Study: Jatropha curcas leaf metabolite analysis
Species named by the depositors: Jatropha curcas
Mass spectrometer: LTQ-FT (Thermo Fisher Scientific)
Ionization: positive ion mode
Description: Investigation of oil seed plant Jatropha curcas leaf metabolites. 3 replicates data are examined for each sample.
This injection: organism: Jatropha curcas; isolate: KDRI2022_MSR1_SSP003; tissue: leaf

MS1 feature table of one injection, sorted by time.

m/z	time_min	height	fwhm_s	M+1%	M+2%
379.039	34.83	2.7e4	39	-	-
633.274	34.83	2.6e4	14	22	-
376.038	34.92	2.1e5	16	19	-
380.032	34.92	5.7e4	24	18	-
469.354	34.92	2.9e4	37	-	-
1030.465	35.09	3.9e4	8	45	-
810.901	35.09	3.7e4	650	-	-
378.032	35.09	2.9e4	741	-	-
236.184	35.09	2.2e4	20	-	-
235.181	35.20	9.5e4	8	-	-
376.038	35.30	1.7e5	16	-	-
380.032	35.30	4.6e4	8	26	-
587.304	35.30	2.9e4	12	16	-
235.181	35.33	1.1e5	8	-	-
309.998	35.33	3.9e4	26	-	-
376.038	35.53	2.0e5	12	-	-
609.281	35.59	3.6e5	709	37	-
609.256	35.59	6.4e4	663	-	-
380.032	35.59	6.2e4	29	18	-
308.001	35.59	5.6e4	9	-	-
810.373	35.59	3.4e4	663	39	-
469.354	35.59	3.1e4	53	31	-
379.039	35.59	2.9e4	38	-	-
235.181	35.84	1.3e5	95	-	-
309.998	35.87	4.6e4	34	-	-
611.288	35.87	2.2e4	660	-	-
235.181	35.94	1.0e5	8	-	-
271.188	35.94	2.4e4	28	-	-
378.035	36.24	1.8e5	790	15	34
810.416	36.24	1.5e5	158	86	-
235.177	36.24	6.0e4	27	-	-
309.998	36.24	5.1e4	40	-	-
376.029	36.24	4.6e4	317	20	87
609.272	36.24	4.4e4	1535	-	-
377.042	36.24	4.3e4	57	-	-
471.220	36.24	3.5e4	14	15	-
810.875	36.24	3.1e4	643	-	-
610.260	36.24	2.6e4	723	-	-
469.354	36.28	3.2e4	54	35	-
466.265	36.28	2.4e4	12	29	-
854.440	36.31	4.0e4	10	51	-
859.395	36.31	3.3e4	10	36	-
380.032	36.38	6.4e4	8	-	-
271.188	36.38	2.2e4	17	-	-
380.032	36.50	5.9e4	8	-	-
379.039	36.53	2.8e4	17	-	-
870.434	36.79	4.6e4	8	40	10
875.390	36.79	4.2e4	8	53	-
377.042	36.79	4.1e4	18	-	-
469.354	36.96	2.7e4	23	32	-
379.039	36.96	2.6e4	19	-	-
271.188	36.99	2.2e4	40	-	-
380.032	37.05	5.3e4	43	19	-
377.042	37.05	3.3e4	20	-	-
235.181	37.22	1.3e5	39	-	-
379.039	37.25	2.2e4	14	-	-
380.032	37.32	5.3e4	8	-	-
235.181	37.41	1.1e5	8	-	-
379.039	37.41	2.5e4	16	-	-
309.998	37.58	4.8e4	11	-	-
379.039	37.67	2.3e4	9	-	-
469.354	37.70	2.5e4	29	-	-
697.341	37.73	5.9e4	10	34	-
692.386	37.73	5.9e4	10	40	-
639.338	37.73	4.7e4	10	27	-
380.032	37.73	4.5e4	16	-	-
309.998	37.80	4.3e4	16	-	-
376.038	37.94	2.0e5	37	20	-
235.181	37.94	1.3e5	8	17	-
380.032	37.94	5.4e4	8	22	11
469.354	37.94	3.6e4	41	-	-
379.039	37.94	2.5e4	20	-	-
235.181	38.07	1.3e5	30	-	-
308.001	38.07	5.8e4	58	14	89
311.995	38.07	2.3e4	35	-	-
376.038	38.17	1.7e5	15	-	-
380.032	38.17	5.5e4	33	-	-
235.181	38.26	1.3e5	54	18	-
713.336	38.26	1.1e5	9	24	5
309.998	38.26	5.9e4	29	-	-
377.042	38.26	3.7e4	31	-	-
655.333	38.26	3.7e4	9	51	-
379.038	38.26	2.2e4	7	-	-
708.380	38.29	1.1e5	9	36	8
713.324	38.29	2.1e4	9	-	-
376.038	38.39	1.4e5	8	-	-
715.352	38.39	4.1e4	10	47	-
710.397	38.39	3.9e4	10	29	-
675.359	38.39	2.9e4	10	28	-
569.294	38.49	2.3e4	10	31	-
380.032	38.65	4.6e4	12	19	-
309.998	38.79	4.2e4	23	-	-
726.391	38.82	7.5e4	9	39	-
731.347	38.82	6.6e4	9	32	11
691.354	38.82	3.4e4	9	27	-
724.376	38.82	2.9e4	10	41	32
729.331	38.82	2.3e4	12	39	37
376.038	38.96	1.6e5	19	22	-
469.354	38.96	2.7e4	176	-	-
376.038	39.14	1.6e5	17	-	-
235.181	39.14	1.1e5	68	15	-
380.032	39.14	5.0e4	27	19	-
580.333	39.17	3.0e4	12	35	-
585.289	39.17	2.9e4	12	24	-
235.181	39.21	9.0e4	8	-	-
308.001	39.35	4.8e4	10	12	-
380.032	39.52	3.9e4	12	-	-
235.181	39.55	8.9e4	8	-	-
551.283	39.58	3.1e4	10	-	-
529.301	39.58	2.5e4	10	30	-
308.001	39.62	5.3e4	43	14	-
380.032	39.89	4.3e4	16	-	-
379.039	39.89	2.4e4	25	-	-
671.326	40.06	2.2e4	11	30	-
666.370	40.06	2.2e4	11	42	-
540.613	40.24	2.8e4	319	14	-
553.299	40.27	7.7e4	10	28	-
513.306	40.27	6.1e4	10	24	-
548.343	40.27	3.1e4	12	-	-
376.038	40.33	1.7e5	22	18	-
380.032	40.33	4.8e4	39	21	12
379.039	40.33	2.2e4	18	-	-
235.181	40.36	9.2e4	8	-	-
309.999	40.40	3.8e4	8	-	-
235.181	40.43	1.1e5	39	17	-
309.998	40.47	4.9e4	37	13	-
540.947	40.47	2.3e4	170	-	-
564.338	40.67	1.7e5	11	28	4
569.294	40.67	1.3e5	9	28	-
308.001	40.67	6.0e4	77	-	-
380.032	40.67	5.0e4	23	18	-
529.301	40.67	3.0e4	11	44	-
377.042	40.67	2.9e4	9	-	-
511.291	40.67	2.6e4	11	41	-
1118.724	40.67	2.4e4	198	66	-
564.317	40.67	2.2e4	9	33	-
379.039	40.67	2.1e4	12	-	-
235.181	40.71	1.1e5	35	-	-
583.309	40.92	3.4e4	13	30	-
552.330	40.95	2.2e4	13	29	-
309.998	41.05	4.5e4	49	-	-
235.181	41.09	1.0e5	50	18	-
377.042	41.27	2.4e4	20	-	-
376.038	41.85	1.2e5	28	-	-
380.032	41.85	3.5e4	26	19	-
235.181	42.07	8.9e4	6	-	-
694.402	42.10	3.5e5	10	36	7
699.357	42.10	3.3e5	10	36	10
677.375	42.10	1.4e5	12	27	5
694.370	42.10	8.1e4	11	35	-
699.324	42.10	8.0e4	11	25	6
659.364	42.10	5.8e4	9	31	-
694.389	42.10	5.8e4	12	39	-
699.345	42.10	4.8e4	12	30	-
353.269	42.10	3.2e4	9	-	-
761.328	42.10	3.0e4	10	-	-
497.311	42.10	2.6e4	9	-	-
767.345	42.10	2.3e4	9	33	-
696.349	42.10	2.2e4	9	-	-
677.344	42.10	2.1e4	11	38	-
677.365	42.14	3.4e4	11	15	-
235.180	42.18	1.1e5	15	-	-
376.038	42.21	1.2e5	11	-	-
308.001	42.25	4.6e4	9	14	104
376.038	42.36	1.1e5	12	-	-
380.032	42.36	3.3e4	11	-	-
380.032	42.46	2.9e4	10	-	-
767.490	42.51	6.4e4	10	55	-
767.503	42.54	3.1e5	11	38	9
789.486	42.54	2.2e5	10	36	6
789.471	42.54	7.9e4	10	37	-
767.464	42.54	7.2e4	10	40	7
789.445	42.54	5.1e4	10	45	9
784.530	42.54	3.6e4	10	37	-
694.402	42.56	5.7e4	10	36	9
699.357	42.56	4.9e4	10	43	10
309.998	42.56	4.7e4	24	-	-
677.375	42.56	2.1e4	10	28	-
509.272	42.59	1.2e5	8	22	-
504.317	42.59	1.1e5	10	23	-
235.181	42.59	9.7e4	30	16	-
487.291	42.59	2.5e4	8	-	-
469.280	42.59	2.2e4	8	47	-
376.038	42.62	1.1e5	17	-	-
380.032	42.62	3.1e4	22	-	-
309.999	42.72	3.6e4	9	-	-
271.188	42.83	7.4e4	10	20	-
376.038	42.85	1.0e5	13	-	-
235.181	42.85	7.1e4	6	-	-
271.189	42.88	6.1e4	6	24	-
235.180	42.96	8.6e4	48	-	-
380.032	43.05	3.1e4	29	22	-
309.998	43.15	3.8e4	10	-	-
476.277	43.18	2.6e4	13	26	-
376.038	43.25	1.0e5	18	20	-
380.032	43.49	3.2e4	32	-	-
376.029	43.49	2.4e4	210	-	-
235.181	43.75	7.1e4	9	-	-
235.181	43.98	7.4e4	9	-	-
235.181	44.06	1.0e5	60	-	-
